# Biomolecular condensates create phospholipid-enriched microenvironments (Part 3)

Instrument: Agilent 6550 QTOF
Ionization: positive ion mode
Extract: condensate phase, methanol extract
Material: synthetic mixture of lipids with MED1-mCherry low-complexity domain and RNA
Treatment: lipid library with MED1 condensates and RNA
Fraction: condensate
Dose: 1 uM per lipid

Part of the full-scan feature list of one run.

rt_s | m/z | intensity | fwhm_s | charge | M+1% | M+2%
1044 | 366.096 | 2.1e3 | 24 | - | - | -
1044 | 252.127 | 1.9e3 | 21 | - | - | -
1044 | 377.303 | 1.7e3 | 7 | - | - | -
1045 | 253.215 | 2.7e3 | 40 | - | - | -
1045 | 281.248 | 2.5e3 | 22 | - | - | -
1045 | 193.122 | 2.1e3 | 9 | - | - | -
1045 | 401.301 | 2.0e3 | 16 | - | - | -
1045 | 401.263 | 1.9e3 | 7 | - | - | -
1046 | 344.014 | 9.6e3 | 42 | - | - | -
1046 | 660.082 | 4.1e3 | 44 | - | - | -
1046 | 399.322 | 3.1e3 | 10 | - | - | -
1046 | 727.031 | 2.5e3 | 27 | - | - | -
1046 | 331.259 | 2.2e3 | 31 | - | - | -
1046 | 260.164 | 2.2e3 | 4 | - | - | -
1046 | 145.099 | 1.9e3 | 10 | - | - | -
1046 | 385.342 | 1.9e3 | 13 | - | - | -
1047 | 302.020 | 6.9e3 | 38 | - | - | -
1047 | 285.171 | 6.1e3 | 75 | - | - | -
1047 | 365.996 | 6.0e3 | 37 | - | - | -
1047 | 299.228 | 5.9e3 | 10 | - | - | -
1047 | 638.100 | 3.2e3 | 36 | - | - | -
1047 | 401.210 | 2.8e3 | 30 | - | - | -
1048 | 391.284 | 4.3e3 | 100 | - | - | -
1048 | 387.978 | 3.7e3 | 48 | - | - | -
1048 | 373.265 | 3.1e3 | 5 | - | - | -
1048 | 270.174 | 2.3e3 | 9 | - | - | -
1048 | 365.192 | 2.3e3 | 10 | - | - | -
1048 | 749.012 | 2.2e3 | 23 | - | - | -
1049 | 682.064 | 6.0e3 | 40 | - | - | -
1049 | 238.142 | 4.4e3 | 69 | - | - | -
1049 | 181.122 | 3.1e3 | 33 | - | - | -
1049 | 361.041 | 2.5e3 | 11 | - | - | -
1049 | 266.181 | 2.1e3 | 6 | - | - | -
1050 | 259.197 | 4.6e3 | 20 | - | - | -
1050 | 273.178 | 3.8e3 | 52 | - | - | -
1051 | 507.943 | 1.0e4 | 41 | 1 | 22 | -
1051 | 704.046 | 7.7e3 | 44 | - | - | -
1051 | 718.082 | 3.7e3 | 93 | - | - | -
1051 | 227.128 | 3.2e3 | 41 | - | - | -
1051 | 341.306 | 2.7e3 | 9 | - | - | -
1051 | 243.165 | 2.1e3 | 13 | - | - | -
1051 | 292.275 | 1.8e3 | 6 | - | - | -
1052 | 748.010 | 6.5e3 | 37 | - | - | -
1052 | 273.219 | 2.9e3 | 6 | - | - | -
1052 | 1040.100 | 2.4e3 | 25 | - | - | -
1052 | 345.277 | 2.2e3 | 7 | - | - | -
1053 | 299.257 | 4.1e3 | 16 | - | - | -
1053 | 185.118 | 2.7e3 | 47 | - | - | -
1053 | 175.111 | 2.4e3 | 13 | - | - | -
1053 | 379.283 | 2.2e3 | 17 | - | - | -
1054 | 389.974 | 4.2e4 | 45 | 1 | 17 | -
1054 | 726.028 | 8.1e3 | 44 | - | - | -
1054 | 65.018 | 3.3e3 | 83 | - | - | -
1054 | 386.264 | 2.6e3 | 15 | - | - | -
1054 | 411.358 | 2.5e3 | 37 | - | - | -
1055 | 199.096 | 2.3e3 | 18 | - | - | -
1055 | 205.046 | 2.1e3 | 10 | - | - | -
1055 | 215.163 | 2.0e3 | 15 | - | - | -
1056 | 769.991 | 4.5e3 | 44 | - | - | -
1056 | 204.121 | 3.5e3 | 30 | - | - | -
1056 | 259.164 | 3.1e3 | 17 | - | - | -
1056 | 148.998 | 2.9e3 | 10 | - | - | -
1056 | 193.123 | 2.5e3 | 8 | - | - | -
1056 | 253.245 | 1.9e3 | 9 | - | - | -
1056 | 319.186 | 1.8e3 | 6 | - | - | -
1057 | 363.252 | 3.6e3 | 90 | - | - | -
1057 | 288.158 | 3.1e3 | 38 | - | - | -
1057 | 273.215 | 3.0e3 | 5 | - | - | -
1057 | 331.221 | 2.7e3 | 29 | - | - | -
1058 | 287.197 | 3.2e3 | 11 | - | - | -
1058 | 336.078 | 2.6e3 | 23 | - | - | -
1058 | 345.274 | 2.1e3 | 6 | - | - | -
1058 | 290.149 | 2.1e3 | 8 | - | - | -
1058 | 387.284 | 2.1e3 | 19 | - | - | -
1058 | 254.146 | 1.8e3 | 8 | - | - | -
1059 | 199.169 | 5.7e3 | 55 | - | - | -
1059 | 115.085 | 2.3e3 | 8 | - | - | -
1060 | 341.272 | 4.8e3 | 30 | - | - | -
1060 | 361.047 | 2.8e3 | 33 | - | - | -
1060 | 554.991 | 2.0e3 | 7 | - | - | -
1061 | 761.044 | 6.9e3 | 85 | - | - | -
1062 | 303.156 | 4.2e3 | 46 | - | - | -
1062 | 471.976 | 3.3e3 | 44 | - | - | -
1062 | 207.174 | 3.0e3 | 17 | - | - | -
1062 | 246.171 | 2.4e3 | 9 | - | - | -
1062 | 245.188 | 2.3e3 | 26 | - | - | -
1062 | 295.261 | 2.1e3 | 19 | - | - | -
1062 | 308.188 | 2.0e3 | 20 | - | - | -
1063 | 369.996 | 3.3e3 | 34 | - | - | -
1063 | 675.467 | 2.5e3 | 19 | - | - | -
1063 | 239.199 | 2.5e3 | 39 | - | - | -
1063 | 529.925 | 2.5e3 | 35 | - | - | -
1063 | 427.354 | 2.0e3 | 9 | - | - | -
1063 | 361.161 | 1.9e3 | 22 | - | - | -
1064 | 133.097 | 1.8e4 | 24 | - | - | -
1064 | 308.153 | 7.6e3 | 96 | - | - | -
1064 | 355.323 | 2.3e3 | 15 | - | - | -
1065 | 289.141 | 1.0e4 | 112 | - | - | -
1065 | 283.262 | 4.7e3 | 5 | - | - | -
1065 | 341.020 | 3.5e3 | 58 | - | - | -
1065 | 323.007 | 2.9e3 | 42 | - | - | -
1065 | 148.983 | 2.1e3 | 7 | - | - | -
1065 | 266.179 | 1.7e3 | 10 | - | - | -
1066 | 338.065 | 2.5e4 | 128 | - | - | -
1066 | 382.028 | 7.1e3 | 82 | - | - | -
1066 | 289.248 | 3.9e3 | 18 | - | - | -
1066 | 243.195 | 3.0e3 | 57 | - | - | -
1066 | 531.002 | 2.0e3 | 21 | - | - | -
1067 | 366.998 | 6.2e3 | 48 | - | - | -
1067 | 167.079 | 6.0e3 | 96 | - | - | -
1067 | 457.042 | 5.5e3 | 62 | - | - | -
1067 | 455.062 | 4.0e3 | 69 | - | - | -
1067 | 280.206 | 3.2e3 | 55 | - | - | -
1067 | 397.341 | 3.0e3 | 63 | - | - | -
1068 | 76.997 | 1.3e4 | 85 | - | - | -
1068 | 284.993 | 1.3e4 | 58 | - | - | -
1068 | 783.026 | 6.0e3 | 69 | - | - | -
1068 | 155.077 | 2.3e3 | 10 | - | - | -
1068 | 292.276 | 2.0e3 | 17 | - | - | -
1069 | 515.008 | 3.7e3 | 44 | - | - | -
1069 | 364.182 | 3.7e3 | 77 | - | - | -
1069 | 493.039 | 3.2e3 | 52 | - | - | -
1069 | 740.063 | 3.2e3 | 84 | - | - | -
1069 | 326.938 | 2.9e3 | 39 | - | - | -
1069 | 285.131 | 2.4e3 | 14 | - | - | -
1070 | 147.113 | 4.0e4 | 31 | 1 | 7 | -
1070 | 159.000 | 1.0e4 | 72 | - | - | -
1070 | 120.987 | 8.4e3 | 76 | - | - | -
1070 | 62.981 | 7.4e3 | 68 | - | - | -
1070 | 88.978 | 4.9e3 | 83 | - | - | -
1070 | 321.166 | 3.1e3 | 9 | - | - | -
1070 | 298.243 | 2.9e3 | 88 | - | - | -
1070 | 207.174 | 2.5e3 | 16 | - | - | -
1070 | 286.239 | 2.3e3 | 26 | - | - | -
1071 | 403.008 | 1.7e4 | 72 | - | - | -
1071 | 128.953 | 8.6e3 | 60 | - | - | -
1071 | 775.060 | 2.6e3 | 40 | - | - | -
1071 | 308.992 | 2.3e3 | 8 | - | - | -
1071 | 411.360 | 2.2e3 | 10 | - | - | -
1072 | 153.063 | 8.2e3 | 109 | - | - | -
1072 | 369.166 | 8.2e3 | 17 | 1 | 25 | -
1072 | 449.000 | 4.0e3 | 48 | - | - | -
1072 | 257.115 | 3.6e3 | 47 | - | - | -
1072 | 353.168 | 2.5e3 | 8 | - | - | -
1072 | 197.080 | 2.4e3 | 9 | - | - | -
1072 | 762.043 | 2.3e3 | 38 | - | - | -
1072 | 275.197 | 2.1e3 | 17 | - | - | -
1073 | 345.167 | 1.2e4 | 114 | - | - | -
1073 | 105.996 | 1.1e4 | 72 | - | - | -
1073 | 281.137 | 6.0e3 | 102 | - | - | -
1073 | 154.975 | 5.7e3 | 76 | - | - | -
1073 | 265.142 | 5.3e3 | 103 | - | - | -
1073 | 123.081 | 2.4e3 | 18 | - | - | -
1073 | 228.984 | 2.2e3 | 10 | - | - | -
1073 | 451.168 | 2.1e3 | 9 | - | - | -
1074 | 327.254 | 9.7e3 | 145 | - | - | -
1074 | 237.144 | 9.2e3 | 16 | - | - | -
1074 | 477.045 | 6.7e3 | 60 | - | - | -
1074 | 463.029 | 5.8e3 | 52 | - | - | -
1074 | 259.017 | 5.8e3 | 72 | - | - | -
1074 | 249.145 | 5.5e3 | 100 | - | - | -
1074 | 313.064 | 5.2e3 | 79 | - | - | -
1074 | 731.096 | 4.3e3 | 91 | - | - | -
1074 | 339.039 | 3.3e3 | 91 | - | - | -
1074 | 226.189 | 3.2e3 | 24 | - | - | -
1074 | 197.117 | 2.1e3 | 17 | - | - | -
1074 | 193.122 | 2.0e3 | 8 | - | - | -
1075 | 177.014 | 2.2e4 | 95 | - | - | -
1075 | 270.002 | 1.5e4 | 56 | 1 | 27 | -
1075 | 397.160 | 9.6e3 | 78 | 1 | 24 | -
1075 | 343.256 | 3.8e3 | 23 | - | - | -
1075 | 222.962 | 3.6e3 | 59 | - | - | -
1075 | 753.078 | 3.1e3 | 84 | - | - | -
1075 | 182.970 | 2.2e3 | 16 | - | - | -
1075 | 341.308 | 2.1e3 | 9 | - | - | -
1076 | 241.004 | 1.8e4 | 57 | - | - | -
1076 | 269.247 | 5.9e3 | 11 | - | - | -
1076 | 386.259 | 2.8e3 | 26 | - | - | -
1076 | 211.170 | 2.1e3 | 19 | - | - | -
1077 | 285.206 | 1.3e4 | 143 | - | - | -
1077 | 433.005 | 1.1e4 | 46 | - | - | -
1077 | 501.006 | 5.5e3 | 62 | - | - | -
1077 | 283.262 | 4.7e3 | 7 | - | - | -
1077 | 349.271 | 4.0e3 | 89 | - | - | -
1077 | 382.169 | 3.8e3 | 76 | - | - | -
1077 | 198.984 | 3.0e3 | 64 | - | - | -
1077 | 264.243 | 2.5e3 | 49 | - | - | -
1077 | 567.015 | 2.3e3 | 8 | - | - | -
1077 | 266.180 | 2.3e3 | 7 | - | - | -
1077 | 199.096 | 2.2e3 | 17 | - | - | -
1077 | 339.249 | 2.0e3 | 8 | - | - | -
1078 | 351.002 | 3.1e4 | 54 | 1 | 12 | -
1078 | 316.161 | 2.1e4 | 119 | - | - | -
1078 | 226.988 | 1.8e4 | 60 | - | - | -
1078 | 429.186 | 7.0e3 | 84 | - | - | -
1078 | 223.130 | 4.3e3 | 42 | - | - | -
1078 | 285.107 | 2.7e3 | 43 | - | - | -
1078 | 106.996 | 2.1e3 | 7 | - | - | -
1078 | 382.243 | 2.1e3 | 12 | - | - | -
1079 | 218.937 | 2.6e4 | 86 | - | - | -
